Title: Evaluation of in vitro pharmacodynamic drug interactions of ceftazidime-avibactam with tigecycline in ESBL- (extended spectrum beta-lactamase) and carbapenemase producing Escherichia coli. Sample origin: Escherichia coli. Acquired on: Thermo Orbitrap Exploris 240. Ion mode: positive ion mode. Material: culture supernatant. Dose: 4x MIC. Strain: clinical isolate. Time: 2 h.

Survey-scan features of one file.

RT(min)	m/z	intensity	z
3.58	171.1127	6.0e5	-
3.59	121.0646	2.1e6	-
3.59	557.4014	1.6e6	-
3.59	617.4225	6.6e5	-
3.59	156.0766	5.7e5	-
3.61	651.4067	2.6e6	1
3.61	231.1602	2.3e6	-
3.61	231.1820	1.7e6	-
3.61	532.3698	1.4e6	1
3.61	400.2633	1.3e6	-
3.61	229.0975	1.1e6	-
3.61	653.4202	1.1e6	-
3.61	551.3380	1.1e6	-
3.61	270.1807	8.5e5	-
3.61	316.2110	6.7e5	-
3.63	233.1742	3.9e6	-
3.63	547.3892	3.8e6	-
3.63	213.1597	3.1e6	-
3.63	302.2072	2.8e6	1
3.63	482.2968	1.5e6	-
3.63	629.4223	1.1e6	-
3.63	565.3418	6.9e5	-
3.63	598.3230	6.7e5	-
3.63	298.2123	6.5e5	-
3.63	577.3701	6.3e5	-
3.63	673.3886	6.0e5	-
3.64	72.0794	3.9e6	-
3.64	231.1799	3.3e6	-
3.64	219.1490	1.3e6	-
3.64	570.3028	7.9e5	-
3.66	354.1787	1.9e6	-
3.66	270.1846	1.8e6	-
3.66	585.4077	1.5e6	1
3.67	399.2600	4.9e6	-
3.67	566.3543	3.6e6	1
3.67	338.2046	2.3e6	1
3.67	247.1438	2.1e6	1
3.67	564.3385	2.1e6	-
3.67	497.2424	1.5e6	1
3.67	234.1776	6.4e5	-
3.69	185.1647	4.0e6	1
3.69	272.1993	1.5e6	-
3.70	270.2016	1.8e6	-
3.72	358.1734	9.1e5	-
3.72	305.3029	7.8e5	-
3.73	271.1894	4.1e6	-
3.73	112.0868	3.8e6	-
3.73	492.2894	2.0e6	1
3.73	723.3913	1.2e6	-
3.73	548.3648	1.1e6	-
3.73	228.4168	1.1e6	-
3.73	562.3805	1.0e6	1
3.73	237.1245	5.8e5	-
3.75	231.2163	1.7e6	-
3.75	342.2495	9.7e5	-
3.75	257.1859	7.9e5	-
3.75	556.3336	6.8e5	-
3.75	69.0697	5.7e5	-
3.77	231.1640	4.9e6	-
3.77	279.1336	8.7e5	-
3.77	231.1926	8.2e5	-
3.77	231.1872	7.8e5	-
3.77	231.1502	7.8e5	-
3.78	232.1672	6.9e6	1
3.78	231.1237	1.7e6	-
3.78	236.1157	1.2e6	-
3.78	560.3283	6.6e5	-
3.78	514.3341	6.2e5	-
3.80	491.2860	6.8e6	-
3.80	229.1466	1.3e6	-
3.80	86.0947	1.3e6	-
3.80	461.3330	1.2e6	-
3.80	253.1522	7.6e5	-
3.80	719.4325	5.7e5	-
3.81	461.2425	4.3e6	1
3.81	385.2443	3.8e6	1
3.81	639.4188	9.8e5	-
3.83	261.1231	5.8e5	-
3.84	493.2288	2.0e6	1
3.84	200.1279	1.2e6	-
3.86	221.0920	5.6e6	1
3.87	259.1286	8.9e5	-
3.89	627.4068	1.7e6	1
3.89	221.1033	1.1e6	-
3.89	555.3859	6.4e5	-
3.89	352.1631	6.2e5	-
3.91	160.1331	3.3e6	1
3.91	120.0806	2.2e6	-
3.91	427.2054	6.5e5	-
3.92	74.0599	8.2e5	-
3.92	303.1912	6.2e5	-
3.94	118.0861	3.1e6	-
3.94	271.1764	1.4e6	-
3.95	639.4053	7.3e5	-
3.95	254.1497	6.4e5	-
3.95	330.1657	6.2e5	-
3.97	131.1177	3.2e6	1
3.97	542.3543	2.1e6	-
4.00	426.2021	1.8e6	-
4.00	380.2178	6.4e5	-
4.00	288.1916	6.1e5	-
4.01	779.5123	8.6e5	-
4.01	570.3490	6.3e5	-
4.01	239.1387	5.8e5	-
4.03	76.0391	8.3e5	-
4.03	512.3347	7.0e5	-
4.03	84.0806	6.9e5	-
4.04	120.0807	2.8e6	-
4.08	442.2657	1.9e6	-
4.08	532.3100	1.4e6	-
4.08	348.1950	1.4e6	1
4.08	454.2655	7.5e5	-
4.09	738.4749	3.1e6	-
4.11	72.0806	3.5e6	-
4.11	295.1761	2.7e6	1
4.11	576.3413	1.5e6	1
4.11	548.2838	1.2e6	-
4.11	335.1711	6.2e5	-
4.11	772.4596	5.7e5	-
4.12	339.1660	3.9e6	1
4.12	195.1127	1.1e6	-
4.12	265.1461	6.9e5	-
4.14	327.2104	3.6e6	1
4.14	739.4780	1.4e6	-
4.14	127.1228	8.2e5	-
4.15	751.5064	1.8e6	-
4.15	230.1657	8.7e5	-
4.15	228.4155	7.5e5	-
4.15	429.2706	6.1e5	-
4.15	229.1407	5.9e5	-
4.17	70.0638	6.4e6	-
4.17	120.0806	4.0e6	-
4.17	392.1927	5.9e5	-
4.18	244.1926	6.2e5	-
4.20	752.5092	6.1e5	-
4.22	554.3541	1.1e6	-
4.22	242.1777	6.1e5	-
4.23	635.4118	4.8e6	1
4.23	273.1555	6.0e5	-
4.25	229.1422	3.2e6	1
4.25	229.1859	5.9e5	-
4.26	583.3919	1.6e6	1
4.26	656.3648	1.2e6	1
4.28	74.0711	5.7e6	-
4.28	251.1366	2.6e6	-
4.28	416.2153	1.7e6	-
4.28	229.1321	1.4e6	-
4.28	587.3870	1.2e6	-
4.28	561.3003	6.7e5	-
4.28	670.3992	6.1e5	-
4.29	467.2974	1.3e6	-
4.29	432.1894	1.2e6	-
4.29	543.3605	1.1e6	-
4.29	74.0599	7.8e5	-
4.29	558.3128	7.1e5	-
4.31	361.1949	2.1e6	-
4.31	669.3964	8.7e5	-
4.31	364.1632	6.2e5	-
4.32	267.1104	9.1e5	-
4.32	396.2400	6.5e5	-
4.34	539.3182	7.1e6	1
4.34	457.3017	4.4e6	1
4.34	183.1490	2.3e6	1
4.34	171.1127	7.2e5	-
4.35	229.2002	3.4e6	1
4.35	229.1057	3.3e6	1
4.35	607.3806	1.1e6	-
4.35	611.3757	5.7e5	-
4.37	229.1683	2.0e6	-
4.37	578.3210	1.1e6	-
4.37	244.1922	6.0e5	-
4.39	228.4171	1.4e6	-
4.40	132.0981	6.3e5	-
4.42	72.0806	2.8e6	-
4.42	742.4698	2.0e6	1
4.42	229.1725	1.9e6	-
4.42	181.0970	1.2e6	-
4.43	346.2334	1.0e6	-
4.43	562.3258	8.4e5	1
4.43	229.1362	8.0e5	-
4.45	699.4467	1.0e6	-
4.46	334.1793	1.3e6	-
4.48	225.1599	4.1e6	1
4.48	711.4751	1.8e6	1
4.48	755.5014	1.8e6	-
4.48	536.3047	9.4e5	-
4.48	701.4433	9.0e5	-
4.49	698.4436	2.9e6	-
4.49	358.2082	1.8e6	1
4.49	243.1834	1.7e6	-
4.49	591.3525	9.1e5	-
4.49	229.0632	9.0e5	-
4.49	334.2236	8.9e5	-
4.49	492.2787	7.8e5	-
4.51	417.2164	2.3e6	1
4.51	158.0963	1.8e6	-
4.51	212.0740	1.7e6	-
4.51	559.3808	1.3e6	-
4.51	552.2789	1.1e6	-
4.51	620.3645	7.6e5	-
4.51	297.1554	6.5e5	-
4.51	714.4751	6.4e5	-
4.53	473.2965	4.3e6	1
4.53	508.2525	1.4e6	-
4.53	76.0392	7.4e5	-
4.53	173.1396	6.4e5	-
4.54	214.0863	1.7e6	-
4.54	60.0443	7.3e5	-
4.56	201.1233	4.9e6	1
4.56	173.1283	3.9e6	1
4.56	423.2599	3.8e6	-
4.56	392.2178	2.5e6	1
4.56	72.0806	2.5e6	-
4.56	663.4276	2.4e6	1
4.56	530.3543	2.1e6	1
4.56	221.0919	1.4e6	-
4.56	685.4097	9.2e5	-
4.56	505.2764	7.1e5	-
4.56	443.2858	7.0e5	-
4.56	303.2103	6.2e5	-
4.56	277.1544	6.0e5	-
4.56	543.3860	5.9e5	-
4.57	167.0831	6.3e5	-
4.59	433.2442	8.3e5	-
4.59	557.3648	7.3e5	-
4.59	297.1263	6.4e5	-
4.59	159.1126	6.2e5	-
4.60	287.1711	2.7e6	1
4.62	264.1356	2.1e6	-
4.62	589.3224	1.4e6	1
4.62	136.0746	9.7e5	-
4.62	424.2634	9.0e5	-
4.62	732.4280	6.2e5	-
4.63	626.3750	3.2e6	1
4.63	546.3491	2.4e6	-
4.63	302.2071	2.2e6	-
4.63	134.1174	1.1e6	-
4.63	130.0973	6.9e5	-
4.63	566.2713	6.5e5	-
4.63	565.3415	6.2e5	-
4.63	554.3178	5.9e5	-
4.65	524.3155	1.2e6	-
4.65	317.1469	9.3e5	-
4.65	666.3333	8.7e5	-
4.65	120.0773	7.3e5	-
4.66	311.1023	6.4e6	1
4.66	103.0541	2.7e6	-
4.66	132.0983	1.7e6	-
4.66	586.3075	8.4e5	-
4.66	354.2133	6.2e5	-
4.68	187.1439	4.6e6	-
4.68	296.1621	9.4e5	-
4.68	333.1207	8.8e5	-
4.70	523.3120	4.5e6	-
4.70	557.2963	2.7e6	1
4.70	136.0755	1.6e6	-
4.70	166.0577	1.2e6	-
4.70	171.1126	5.9e5	-
4.71	263.1289	6.8e6	-
4.71	263.1255	2.5e6	-
4.71	564.3383	1.8e6	-
4.71	166.1143	1.5e6	-
4.71	471.2919	1.2e6	-
4.71	104.0527	7.6e5	-
4.71	547.3524	7.5e5	-
4.73	288.1485	3.3e6	-
4.73	537.2549	2.9e6	-
4.73	542.3542	1.3e6	-
4.73	207.0874	1.3e6	-
4.73	452.2498	7.5e5	-
4.73	315.2104	7.0e5	-
4.74	354.1996	4.5e6	-
4.74	600.3230	1.4e6	-
4.74	612.3052	8.9e5	-
4.74	122.0873	7.0e5	-
4.76	370.1735	7.0e6	1
4.76	491.2859	5.4e6	1
4.76	228.4172	1.8e6	-
4.76	107.0490	1.3e6	-
4.76	523.2390	1.1e6	-
4.76	192.1017	1.0e6	-
4.76	443.2496	8.4e5	-
4.76	171.1028	8.1e5	-
4.76	577.3419	7.1e5	-
4.77	149.0595	7.1e6	1
4.77	131.0490	3.8e6	-
4.77	263.1961	2.3e6	-
4.77	580.3334	2.2e6	-
4.77	263.2515	8.9e5	-
4.77	538.2583	8.9e5	-
4.77	263.1127	8.6e5	-
4.77	286.1240	7.4e5	-
4.79	166.0824	3.4e6	-
4.79	526.2737	2.6e6	-
4.79	355.2336	9.0e5	-
4.79	355.2029	8.4e5	-
4.79	547.2519	7.7e5	-
4.79	597.3577	5.9e5	-
4.80	166.0901	6.8e6	1
4.80	166.0814	5.7e6	-
4.80	103.0541	4.6e6	-
4.80	126.1007	3.2e6	-
4.80	166.0920	3.0e6	-
4.80	314.2071	2.9e6	-
4.80	166.0783	1.9e6	-
4.80	190.0861	1.8e6	-
4.80	166.1154	1.6e6	-
4.80	120.0777	1.4e6	-
4.80	166.0935	1.1e6	-
4.80	104.0575	7.3e5	-
4.80	118.0650	7.0e5	-
4.80	620.2914	6.5e5	-
4.80	335.1710	5.7e5	-
4.82	166.0908	4.7e6	1
4.82	285.1206	4.0e6	-
4.82	65.7851	2.7e6	-
4.82	245.1283	1.2e6	-
4.82	178.0861	9.1e5	-
4.82	65.7845	8.2e5	-
4.83	264.1359	6.0e6	-
4.83	305.1736	4.2e6	-
4.83	610.3550	3.5e6	-
4.83	166.0770	1.1e6	-
4.83	248.1108	8.4e5	-
4.83	352.1631	8.1e5	-
4.83	394.2333	5.8e5	-
4.85	301.0945	4.9e6	1
4.85	509.2389	2.3e6	1
4.85	263.0827	1.5e6	-
4.85	86.0941	1.4e6	-
4.85	481.2651	1.1e6	-
4.85	581.3365	9.3e5	-
4.85	513.2680	8.6e5	-
4.85	468.2810	7.5e5	-
4.85	604.2629	6.9e5	-
4.85	76.0446	6.0e5	-
4.86	516.3386	2.6e6	-
4.86	158.0963	1.5e6	-
4.86	285.0633	5.7e5	-
4.88	70.0650	6.8e6	1
4.88	132.0985	4.1e6	-
4.88	576.3385	2.4e6	-
4.88	267.1103	1.1e6	-
4.88	648.3107	8.2e5	-
4.88	489.2552	7.1e5	-
4.88	217.1334	6.9e5	-
4.88	157.0969	6.8e5	-
4.88	670.3433	6.7e5	-
4.90	247.1075	5.7e6	-
4.90	132.0804	1.9e6	-
4.90	611.3580	1.3e6	-
4.90	258.1820	8.8e5	-
4.91	550.3229	7.2e6	1
4.91	214.0861	1.6e6	-
4.91	634.3074	1.2e6	1
4.91	517.3420	9.5e5	-
4.93	132.0978	6.3e6	-
4.93	263.1240	1.3e6	-
4.93	556.2635	6.6e5	-
4.94	197.1283	1.9e6	-
4.96	288.1916	6.2e6	1
4.96	257.1740	5.1e6	-
4.96	503.2707	4.2e6	-
4.96	326.1474	3.4e6	1
4.96	371.2650	1.0e6	-
4.96	64.0445	7.7e5	-
4.96	408.1874	6.0e5	-
4.97	408.2127	2.9e6	1
4.97	132.1213	2.4e6	-
4.97	626.3975	1.8e6	1
4.97	310.1734	1.7e6	-
4.97	132.1075	1.4e6	-
4.97	171.1126	1.2e6	-
4.97	378.2021	8.2e5	-
4.99	133.0988	3.5e6	-
4.99	291.1336	1.9e6	-
4.99	145.1334	1.0e6	-
4.99	143.1177	9.4e5	-
4.99	213.0770	7.7e5	-
4.99	373.2555	7.5e5	-
4.99	608.3649	7.5e5	-
4.99	388.1977	7.2e5	-
4.99	256.2325	6.8e5	-
4.99	138.1155	5.7e5	-
5.00	492.2126	2.2e6	1
5.00	228.4184	1.3e6	-
5.00	504.2741	8.5e5	-
5.00	388.1299	7.6e5	-
5.02	380.2178	3.8e6	1
5.02	334.1758	2.2e6	1
5.02	72.0803	2.1e6	-
5.02	598.3229	2.1e6	-
5.02	87.0933	1.5e6	-
5.02	599.3755	1.2e6	1
5.02	642.3491	1.1e6	-
5.04	255.1583	6.4e6	1
5.04	409.1845	2.8e6	1
5.04	336.1915	2.1e6	1
5.04	591.2808	1.8e6	1
5.04	132.1230	1.4e6	-
